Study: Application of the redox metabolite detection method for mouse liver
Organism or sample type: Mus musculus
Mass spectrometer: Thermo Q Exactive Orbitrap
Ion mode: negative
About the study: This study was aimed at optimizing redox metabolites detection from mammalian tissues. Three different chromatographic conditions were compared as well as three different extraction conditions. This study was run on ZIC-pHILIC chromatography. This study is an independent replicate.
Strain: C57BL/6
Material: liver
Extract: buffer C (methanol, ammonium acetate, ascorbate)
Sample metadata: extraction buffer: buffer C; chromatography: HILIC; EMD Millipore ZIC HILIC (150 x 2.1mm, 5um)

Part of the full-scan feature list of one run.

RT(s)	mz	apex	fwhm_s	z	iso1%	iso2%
658	93.019	3.7e4	9	-	-	-
658	817.037	3.2e4	11	-	-	-
658	135.040	2.3e4	11	-	-	-
658	195.992	2.3e4	11	-	-	-
658	782.989	2.3e4	11	-	-	-
658	244.962	2.2e4	15	-	-	-
660	587.031	2.0e5	13	1	15	-
660	685.011	1.4e5	13	1	14	11
660	402.996	1.0e5	15	1	11	-
660	310.989	6.6e4	27	-	-	-
660	390.037	6.0e4	5	-	-	-
660	706.993	5.0e4	15	-	-	-
660	609.012	3.5e4	11	-	-	-
660	206.989	3.4e4	39	-	-	-
660	602.997	2.9e4	11	-	-	-
660	370.938	2.4e4	24	-	-	-
660	201.002	2.2e4	9	-	-	-
660	560.142	2.1e4	11	-	-	-
662	652.049	1.7e5	12	1	14	-
662	527.957	7.0e4	16	1	35	28
663	111.020	6.7e4	24	-	-	-
663	239.004	5.4e4	24	-	-	-
663	166.041	3.4e4	57	-	-	-
663	168.013	2.9e4	114	-	-	-
663	241.012	2.7e4	19	-	-	-
663	74.025	2.6e4	20	-	-	-
663	159.066	2.4e4	22	-	-	-
663	242.221	2.3e4	16	-	-	-
663	501.201	2.3e4	24	-	-	-
663	234.062	2.1e4	12	-	-	-
665	189.052	9.6e4	15	-	-	-
665	96.977	7.9e4	9	-	-	-
665	230.997	3.1e4	17	-	-	-
665	183.103	2.9e4	215	-	-	-
665	241.145	2.8e4	10	-	-	-
665	117.056	2.7e4	33	-	-	-
665	262.972	2.4e4	12	-	-	-
665	126.020	2.3e4	18	-	-	-
665	614.039	2.2e4	13	-	-	-
665	167.038	2.2e4	18	-	-	-
